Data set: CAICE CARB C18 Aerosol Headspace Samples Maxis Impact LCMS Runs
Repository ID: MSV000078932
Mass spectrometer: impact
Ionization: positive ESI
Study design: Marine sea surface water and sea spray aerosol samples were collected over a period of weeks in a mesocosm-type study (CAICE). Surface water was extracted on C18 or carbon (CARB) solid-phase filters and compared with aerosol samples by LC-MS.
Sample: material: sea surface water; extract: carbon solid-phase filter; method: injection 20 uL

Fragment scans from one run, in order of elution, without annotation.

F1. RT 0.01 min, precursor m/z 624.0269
{125.9918   11; 289.9434   12; 331.9550   15; 333.9492   12; 351.9603   13; 393.9721   36; 413.9768   28; 415.9728   25; 455.9870   25; 475.9927   36; 477.9891   56; 540.0052   136; 541.0078   20; 558.0153   48; 622.0291   1000; 624.0295   22}

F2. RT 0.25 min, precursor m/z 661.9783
{244.9589   100; 288.9351   112; 289.9432   103; 309.9423   130; 351.9300   80; 401.3024   89; 415.9737   124; 434.9756   77; 440.4768   47; 442.8492   130; 451.4987   145; 477.9753   118; 484.9257   86; 508.8150   86; 512.0542   106; 540.0088   319; 544.7642   97; 558.0162   192; 575.5554   133; 621.9117   115; 622.0252   1000; 623.0130   89; 626.4773   109}

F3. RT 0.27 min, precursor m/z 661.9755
{266.8558   69; 288.1076   90; 352.9529   50; 368.7260   71; 370.7142   78; 374.7606   92; 413.9647   107; 416.0022   99; 419.1961   105; 433.9892   67; 446.8713   67; 470.1735   99; 475.9776   65; 477.9840   92; 478.3188   71; 483.4775   78; 539.9951   151; 540.0616   73; 540.9889   92; 558.0143   149; 558.0491   78; 572.5778   90; 578.7036   57; 622.0271   1000; 623.0267   69; 625.6216   63; 625.7062   44; 632.7393   46; 632.8643   46; 644.5535   50; 648.2896   52; 659.9920   46}

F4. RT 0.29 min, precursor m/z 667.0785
{224.1788   16; 245.2241   13; 262.9172   14; 270.9317   13; 270.9943   14; 291.9459   14; 311.9445   14; 339.2146   19; 351.9637   19; 353.9497   13; 354.9530   15; 371.2198   15; 371.9635   14; 393.9653   23; 395.9666   23; 400.8286   13; 413.9752   34; 416.9640   14; 435.9799   16; 447.7924   16; 455.9895   20; 477.9865   24; 478.0450   15; 479.0019   13; 480.2518   16; 494.0073   13; 495.9906   15; 540.0053   108; 558.0130   41; 621.6193   15; 621.7879   27; 621.9317   13; 622.0279   1000; 623.0268   112; 623.1522   18; 624.0316   22}

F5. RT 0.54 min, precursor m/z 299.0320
{115.0514   120; 119.0616   48; 122.0702   107; 135.1159   80; 182.9762   61; 188.1144   67; 198.8510   117; 198.9946   1000; 199.9893   105; 200.9993   82; 203.1332   115; 208.9894   350; 210.9882   216; 231.9297   99; 263.1694   69; 297.2043   113}

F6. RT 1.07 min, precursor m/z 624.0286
{331.9544   19; 351.9628   12; 393.9707   28; 413.9756   17; 415.9716   19; 455.9876   22; 475.9940   26; 477.9880   42; 540.0056   113; 541.0076   17; 558.0146   42; 622.0283   1000; 624.0292   21}

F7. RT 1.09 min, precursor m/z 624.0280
{331.9545   16; 393.9695   25; 413.9774   20; 415.9702   15; 455.9859   23; 475.9922   33; 477.9897   49; 540.0050   115; 541.0052   20; 558.0153   38; 622.0285   1000; 624.0332   19}

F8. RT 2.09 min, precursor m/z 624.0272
{331.9547   12; 351.9601   11; 393.9701   29; 413.9765   16; 415.9693   21; 455.9852   23; 475.9926   21; 477.9880   58; 540.0060   112; 541.0074   16; 558.0144   36; 622.0285   1000; 624.0306   20}

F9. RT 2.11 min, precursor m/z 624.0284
{331.9545   12; 351.9597   14; 393.9705   33; 413.9781   17; 415.9718   14; 455.9872   25; 457.9863   11; 475.9940   34; 477.9891   46; 540.0043   121; 541.0069   23; 558.0142   43; 622.0285   1000; 624.0338   22}

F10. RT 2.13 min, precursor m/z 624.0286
{331.9542   15; 351.9614   12; 393.9695   29; 413.9764   19; 415.9722   18; 455.9877   22; 475.9920   29; 477.9901   42; 540.0062   124; 541.0096   17; 558.0132   47; 622.0287   1000; 624.0330   19}

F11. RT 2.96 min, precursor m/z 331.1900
{66.9394   134; 105.0330   185; 130.0805   129; 131.0611   208; 132.0683   169; 133.0766   122; 145.0783   321; 146.0756   108; 146.0994   108; 149.0584   229; 171.0873   122; 172.1019   105; 176.0491   124; 185.1031   136; 197.1130   110; 199.1234   1000; 201.1325   108; 201.1622   122; 214.1383   103; 236.1088   178; 237.0723   143; 241.1959   122; 248.0848   112; 250.1248   131; 251.1296   178; 254.0999   117; 262.1215   119; 265.1478   103; 276.1379   136; 277.1492   321; 288.1550   108; 291.1527   206; 299.2435   115; 305.1931   115; 313.1556   119; 331.1944   820}

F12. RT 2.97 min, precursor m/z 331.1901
{73.9270   52; 132.0672   268; 134.1029   75; 145.0762   64; 146.0751   54; 148.0674   60; 149.0621   96; 158.9833   54; 170.0797   60; 170.1031   64; 171.1030   52; 184.0982   284; 187.1223   60; 194.1456   59; 198.1083   55; 199.0050   61; 199.1240   1000; 200.1226   116; 201.1370   54; 221.0963   54; 223.0996   60; 236.1055   120; 249.2264   56; 251.1402   161; 252.1449   55; 261.1021   55; 265.1454   187; 265.1794   61; 269.1772   111; 276.1399   55; 278.1740   55; 279.1617   55; 291.1604   73; 296.2019   64; 329.1857   60; 331.1915   557}

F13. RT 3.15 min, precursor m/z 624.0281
{269.9395   11; 289.9430   15; 331.9543   22; 351.9606   13; 353.9581   13; 393.9709   34; 413.9731   18; 415.9720   19; 455.9861   20; 475.9922   29; 477.9879   51; 478.9796   11; 540.0049   120; 541.0078   20; 558.0132   51; 622.0287   1000; 624.0354   25}

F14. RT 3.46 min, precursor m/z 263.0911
{100.9142   79; 102.9742   95; 107.0846   147; 108.0064   79; 117.0435   85; 122.1121   102; 128.9559   83; 131.0633   151; 132.0694   272; 133.0745   151; 134.0748   95; 143.0511   96; 145.0749   260; 147.0916   100; 149.0928   79; 159.0611   81; 176.1047   83; 201.1408   232; 202.1028   89; 215.1546   286; 220.1985   104; 235.1030   131; 243.1520   166; 243.1879   96; 244.1576   201; 244.8665   81; 245.0861   338; 245.1529   91; 246.0823   114; 248.1823   129; 249.2045   79; 250.1126   83; 251.1105   89; 252.2430   93; 261.1519   83; 263.0930   1000}

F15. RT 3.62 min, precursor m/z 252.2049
{96.0636   151; 107.0784   83; 121.0793   105; 127.0795   68; 132.0773   131; 145.0032   92; 147.0723   97; 148.1086   102; 149.1292   126; 151.1247   97; 155.0588   105; 159.0887   102; 160.0960   129; 166.0865   78; 166.9795   90; 173.1118   92; 174.1127   78; 175.0849   100; 178.1531   126; 188.1088   109; 191.1291   100; 193.1661   75; 204.1717   134; 206.1512   58; 207.1898   114; 208.1747   73; 218.2083   126; 221.1674   68; 232.1718   97; 234.1455   78; 235.1832   1000; 236.1823   234; 239.0853   90; 250.1754   102; 252.2063   285}

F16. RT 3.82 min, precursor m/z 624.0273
{289.9445   11; 331.9539   13; 353.9566   11; 393.9714   26; 413.9788   22; 415.9722   21; 455.9881   21; 457.9861   11; 475.9941   27; 477.9893   50; 540.0056   114; 541.0064   13; 558.0138   45; 622.0295   1000; 624.0315   28}

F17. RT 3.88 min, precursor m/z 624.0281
{331.9532   16; 393.9719   25; 413.9787   21; 415.9724   22; 455.9859   26; 475.9958   20; 477.9879   44; 540.0060   111; 541.0041   15; 558.0170   40; 622.0289   1000; 624.0300   28}

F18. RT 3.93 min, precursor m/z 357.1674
{111.0847   101; 123.0809   91; 128.0678   101; 134.0939   95; 163.0697   122; 183.0918   101; 190.8076   122; 196.0873   114; 199.1314   178; 202.1707   97; 205.1048   105; 209.0940   186; 210.1044   184; 212.1066   91; 219.0905   112; 222.0911   101; 233.0757   126; 234.0878   95; 235.0982   388; 236.1070   1000; 237.1102   316; 240.1659   97; 240.9801   91; 254.0211   91; 285.1893   97; 290.1809   95; 300.2493   112; 312.1911   109; 321.1541   103; 322.1991   107; 323.1855   134; 338.1431   95; 339.1927   99; 341.2267   147; 342.2257   132; 357.1710   771}

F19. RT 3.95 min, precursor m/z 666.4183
{103.0739   89; 133.0875   84; 135.1066   74; 147.1035   117; 162.1051   71; 186.9757   74; 221.1412   69; 225.1330   64; 291.9959   90; 309.2083   66; 338.9080   89; 342.9501   92; 351.9606   61; 352.8752   66; 353.2302   62; 353.9518   84; 358.0903   58; 373.0349   66; 385.9533   69; 407.2044   62; 444.8317   58; 445.1756   59; 468.7870   77; 476.8987   87; 479.9838   94; 533.0504   61; 539.9976   191; 544.1025   69; 549.0536   97; 550.8163   58; 551.7424   59; 580.9648   58; 585.7147   74; 622.0332   1000; 623.0331   128; 649.4127   74}

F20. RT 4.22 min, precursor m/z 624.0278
{291.9386   10; 311.9478   13; 331.9547   13; 393.9717   32; 413.9760   18; 415.9744   23; 455.9863   33; 457.9820   12; 475.9909   27; 477.9883   46; 540.0044   138; 541.0055   16; 558.0185   50; 622.0291   1000; 624.0353   32}

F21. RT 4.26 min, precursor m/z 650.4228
{103.0773   57; 117.0545   31; 129.0962   32; 133.0850   31; 147.1014   130; 205.1420   36; 216.0725   32; 219.0054   34; 238.9443   31; 247.1027   32; 270.7820   39; 278.9744   33; 289.9424   34; 300.8874   39; 304.9644   50; 317.2536   39; 331.9884   34; 334.9879   31; 337.3687   35; 342.8698   34; 370.0342   42; 380.9734   34; 449.2467   36; 456.9800   36; 458.2476   31; 472.1259   39; 475.9852   51; 478.0143   46; 526.9852   39; 540.0094   78; 558.0186   43; 608.3464   34; 622.0272   1000; 622.1359   35; 623.0339   129; 629.2747   33}

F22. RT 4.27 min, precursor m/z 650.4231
{103.0550   38; 103.0766   67; 104.0790   36; 133.0847   37; 147.1054   63; 173.1173   40; 186.9898   40; 192.1947   37; 269.0049   37; 273.9258   34; 305.1067   31; 309.9680   38; 337.2007   34; 337.9606   34; 338.9630   40; 370.9643   38; 382.9593   31; 391.1000   31; 405.9939   31; 444.9244   32; 445.8602   34; 455.9898   47; 475.9934   32; 477.9966   116; 484.8791   37; 540.0069   123; 541.0023   48; 558.0112   88; 622.0258   1000; 622.1050   75; 622.1539   36; 623.0231   125; 624.0032   34; 624.0429   47; 633.3416   42; 650.4296   47}

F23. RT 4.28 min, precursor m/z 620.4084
{125.9930   46; 204.9711   43; 250.9167   42; 288.9917   39; 289.9425   80; 290.9292   39; 291.9356   76; 292.9216   37; 309.9527   47; 329.9630   59; 331.9561   181; 332.9433   53; 333.9494   63; 349.9655   50; 351.9615   105; 352.9439   54; 353.9548   40; 372.9586   61; 373.9586   44; 391.9740   54; 393.9728   195; 395.9687   88; 413.9767   143; 414.9800   40; 415.9748   144; 455.9880   219; 457.9863   126; 475.9918   296; 477.9918   472; 478.9871   37; 493.9934   42; 540.0062   1000; 541.0118   139; 558.0168   319; 559.0101   62; 602.0137   42}

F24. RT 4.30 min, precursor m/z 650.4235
{103.0728   59; 147.1038   169; 161.1194   62; 185.9038   51; 208.9619   54; 238.1243   59; 254.9254   48; 263.0019   48; 264.9533   46; 309.9504   64; 314.7721   53; 323.0817   63; 344.9900   55; 349.1204   46; 349.8961   62; 350.0834   54; 373.9731   71; 377.9096   49; 401.0688   46; 411.1912   49; 413.9903   55; 414.2736   49; 435.8609   46; 451.0018   48; 458.9034   56; 476.9906   48; 477.9935   89; 486.8824   55; 522.0577   46; 525.2612   46; 533.1153   46; 540.0052   83; 620.5905   55; 622.0261   1000; 622.3106   52; 623.0297   119}

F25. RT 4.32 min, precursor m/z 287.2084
{109.0798   42; 112.0447   53; 118.8904   44; 123.1164   47; 125.0724   43; 131.0617   85; 132.0677   120; 133.0766   111; 141.0865   43; 145.0749   89; 146.1119   43; 154.1640   51; 159.1467   48; 167.0723   50; 169.0780   49; 171.1138   47; 173.1085   55; 182.1864   53; 187.1237   56; 191.1129   40; 195.1086   44; 215.0624   42; 221.1648   40; 229.1696   46; 233.9056   52; 243.1882   50; 245.0817   53; 251.1550   40; 255.1685   42; 257.1673   75; 267.1817   43; 269.2053   52; 270.2196   40; 271.2124   62; 272.2189   82; 287.2124   1000}

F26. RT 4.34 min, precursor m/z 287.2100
{70.0267   117; 80.8693   126; 107.0868   101; 111.0827   110; 115.0472   117; 125.0657   110; 131.0611   101; 132.0676   417; 133.0696   128; 133.1148   117; 134.0986   113; 142.1276   113; 145.0761   471; 145.1543   117; 153.9813   113; 154.9774   101; 156.1082   104; 159.0939   266; 170.0749   104; 171.0565   104; 173.1095   108; 175.1119   104; 179.1128   146; 188.1336   104; 190.1354   113; 194.0628   113; 197.1108   99; 203.1050   99; 231.1885   113; 252.1896   119; 257.1635   169; 258.1780   128; 269.1386   119; 271.1846   169; 271.2221   302; 287.2121   1000}

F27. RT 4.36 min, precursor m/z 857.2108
{161.1229   11; 203.1418   12; 219.1751   1000; 220.1789   224; 221.1823   20; 622.0287   165; 623.0295   34; 624.0691   12; 644.7623   10}

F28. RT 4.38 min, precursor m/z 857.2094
{52.0826   27; 91.0800   20; 119.0942   22; 119.9116   25; 121.9452   20; 127.8564   20; 133.0895   23; 142.1133   26; 203.1431   57; 219.1245   23; 219.1759   1000; 220.1798   194; 221.1871   33; 238.1763   20; 253.1029   26; 275.0425   21; 301.0597   22; 449.9000   22; 464.1619   23; 477.9897   21; 521.7530   21; 558.0084   22; 622.0291   307; 622.8659   22; 622.9503   28; 623.0308   51; 624.0001   21; 626.0710   20; 653.9896   20; 654.9358   25; 655.9438   26; 666.8416   24; 668.8097   21; 695.0789   21; 720.7486   20; 779.0302   21}

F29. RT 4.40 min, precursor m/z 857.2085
{129.8972   55; 219.1761   1000; 220.1776   197; 221.1835   63; 226.9569   63; 231.0947   53; 233.0755   54; 275.1382   70; 295.0077   70; 303.7189   53; 406.9640   61; 412.9671   54; 447.2552   60; 476.0657   54; 495.7413   57; 531.8394   67; 537.9376   53; 551.7454   77; 556.9380   67; 556.9708   64; 569.9003   72; 600.8654   98; 616.8558   57; 618.9763   55; 622.0192   196; 623.0135   108; 623.0501   67; 644.9946   63; 658.7837   61; 662.7093   86; 664.7841   60; 714.9308   64; 734.7147   64; 756.6979   67; 796.4936   61; 799.7238   57}

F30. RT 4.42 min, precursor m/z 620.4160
{125.9929   74; 207.9799   40; 248.9174   42; 269.9406   97; 285.9495   57; 287.9502   74; 289.9469   50; 290.0137   41; 290.9328   69; 291.9408   50; 292.9274   74; 311.9516   62; 329.9582   42; 331.9561   203; 333.9482   64; 336.9475   45; 351.9600   163; 353.9537   56; 373.9656   108; 391.9683   50; 393.9721   262; 413.9745   187; 414.9749   54; 415.9736   193; 416.9659   52; 455.9905   207; 456.9805   46; 457.9826   74; 475.9952   252; 476.9856   48; 477.9885   475; 478.9898   56; 495.9958   48; 540.0049   1000; 541.0085   159; 558.0154   359}

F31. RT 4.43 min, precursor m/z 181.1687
{95.0684   92; 98.9715   203; 109.0776   60; 123.0876   55; 130.9421   102; 145.0776   102; 179.1473   85; 181.1713   1000}

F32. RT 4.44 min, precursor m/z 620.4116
{125.9930   80; 186.9700   76; 227.9246   50; 245.9394   49; 247.9353   61; 248.9825   58; 269.9366   94; 287.9460   68; 289.9474   86; 290.9291   66; 311.9446   49; 329.9600   80; 331.9546   86; 333.9500   66; 351.9617   98; 352.9496   50; 353.9514   90; 354.9348   53; 371.9690   70; 373.9662   117; 391.9818   81; 393.9692   333; 395.9756   49; 411.9841   68; 413.9751   149; 414.9672   81; 415.9747   179; 455.9860   277; 457.9826   66; 475.9915   247; 477.9888   363; 478.9828   98; 540.0073   1000; 541.0099   182; 558.0139   491; 559.0170   62}

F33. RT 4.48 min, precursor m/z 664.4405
{117.0952   104; 133.0941   97; 147.0987   254; 175.0430   97; 191.1255   137; 219.1111   107; 233.1842   137; 236.9840   104; 269.0047   115; 286.0665   99; 288.9460   117; 289.2874   142; 299.0171   97; 302.9637   125; 309.9641   104; 324.2226   107; 331.9519   104; 352.1175   109; 354.0679   97; 367.1173   112; 371.8339   130; 391.9811   127; 403.1140   104; 425.8843   125; 472.8776   104; 477.9939   104; 519.3121   102; 545.9969   132; 559.0045   125; 561.9892   125; 591.1898   102; 603.1582   115; 622.0313   1000; 622.1728   102; 623.0257   239; 644.4338   117}

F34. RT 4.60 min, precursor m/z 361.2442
{84.9265   115; 100.0769   133; 106.0295   115; 109.0610   146; 109.1046   120; 126.0014   118; 132.0693   187; 145.0764   330; 159.0929   141; 163.0763   130; 171.0876   115; 201.1384   125; 229.1369   120; 229.1790   148; 237.1309   146; 243.1954   240; 255.1761   128; 260.1971   135; 261.0543   130; 283.1914   120; 283.2306   125; 299.2109   834; 299.2587   138; 300.2172   248; 301.2363   123; 302.2373   125; 309.1970   125; 327.2089   744; 328.2101   123; 341.2702   159; 344.2414   235; 344.2957   128; 345.1728   120; 346.2540   125; 359.2320   1000; 361.2437   345}

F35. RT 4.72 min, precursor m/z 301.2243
{95.0470   577; 117.0672   500; 121.0981   680; 132.0751   538; 133.0709   782; 133.1055   461; 135.1205   526; 139.0107   654; 139.0740   564; 140.1124   500; 145.0716   500; 151.1077   474; 157.0661   538; 161.0965   705; 165.1039   513; 165.1320   461; 173.1338   680; 179.1046   628; 181.0285   513; 184.0961   602; 195.1000   615; 199.0906   577; 199.1342   564; 205.1219   692; 211.0734   654; 217.0994   602; 225.1330   538; 227.1425   487; 243.1365   769; 243.1846   705; 249.1607   1000; 257.2031   654; 269.1657   641; 271.1781   564; 286.2111   833; 299.2337   474}

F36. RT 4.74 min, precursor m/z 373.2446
{89.8788   111; 119.0746   111; 123.0787   137; 131.0613   116; 135.0651   145; 145.0775   171; 165.1295   120; 184.8882   123; 187.1234   125; 196.0874   118; 197.1162   111; 247.1434   120; 270.9029   116; 297.2325   239; 303.1554   125; 307.2185   142; 311.2538   202; 313.2647   460; 314.2732   125; 315.2432   159; 323.2065   130; 327.2444   299; 328.2668   166; 331.9591   128; 339.2923   123; 341.2244   140; 342.2303   157; 347.1055   120; 353.1630   133; 355.2513   227; 356.2489   123; 356.2802   116; 357.2548   183; 371.2118   116; 371.2658   128; 373.2482   1000}

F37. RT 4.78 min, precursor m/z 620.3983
{186.9637   61; 243.9459   46; 246.9299   55; 248.9815   56; 250.9721   40; 269.9381   94; 287.9481   69; 289.9437   79; 290.9316   52; 291.9357   63; 310.9928   60; 329.9647   87; 331.9557   123; 332.9357   40; 333.9487   45; 349.9651   45; 351.9576   157; 352.9458   58; 353.9533   163; 354.9476   42; 372.9610   42; 391.9727   55; 393.9738   201; 395.9677   60; 413.9775   180; 414.9619   46; 415.9731   188; 416.9757   45; 455.9860   183; 457.9858   72; 475.9984   356; 477.9870   377; 478.9875   49; 540.0057   1000; 541.0089   140; 558.0151   285}

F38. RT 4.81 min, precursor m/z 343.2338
{102.9905   269; 129.0648   282; 131.0693   322; 132.0677   503; 133.0735   336; 145.0992   269; 147.0676   309; 171.1008   322; 173.1069   362; 174.1130   396; 180.9779   329; 181.0849   282; 184.7803   315; 185.1102   329; 187.1177   289; 197.1331   295; 219.0995   282; 229.1582   282; 242.9321   295; 244.1237   309; 257.1718   336; 262.9793   262; 263.0212   295; 283.2186   349; 284.2267   289; 290.0559   309; 293.1766   329; 297.2046   517; 297.2330   698; 298.2289   356; 323.2461   269; 325.1329   322; 325.2323   1000; 326.2309   503; 327.2625   315; 341.3248   329}

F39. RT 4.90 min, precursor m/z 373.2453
{132.0667   195; 138.0698   119; 145.0737   209; 151.1223   121; 157.0736   112; 160.1162   98; 183.1107   141; 185.1019   126; 187.0821   109; 189.0948   107; 196.0205   107; 201.0526   112; 216.1629   107; 219.0140   157; 219.1346   112; 229.1609   95; 243.1517   121; 250.9845   98; 255.1760   114; 259.1461   138; 261.1488   121; 272.9424   95; 273.1593   109; 313.2312   821; 314.2330   336; 322.1991   114; 323.2109   145; 325.2437   169; 339.2559   107; 339.2731   105; 341.2241   529; 342.2237   281; 343.2536   109; 357.2028   98; 357.2487   255; 373.2497   1000}

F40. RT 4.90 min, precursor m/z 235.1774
{108.0395   750; 121.0618   333; 129.0737   476; 133.0596   429; 134.0962   488; 148.1087   453; 149.1220   333; 162.1178   357; 166.0635   262; 168.0992   679; 173.1290   715; 175.1140   441; 176.1153   405; 183.0945   322; 191.0742   548; 192.0760   571; 206.0628   560; 208.0904   476; 208.1748   429; 215.1904   560; 217.1625   1000; 219.1410   393; 233.2093   465}
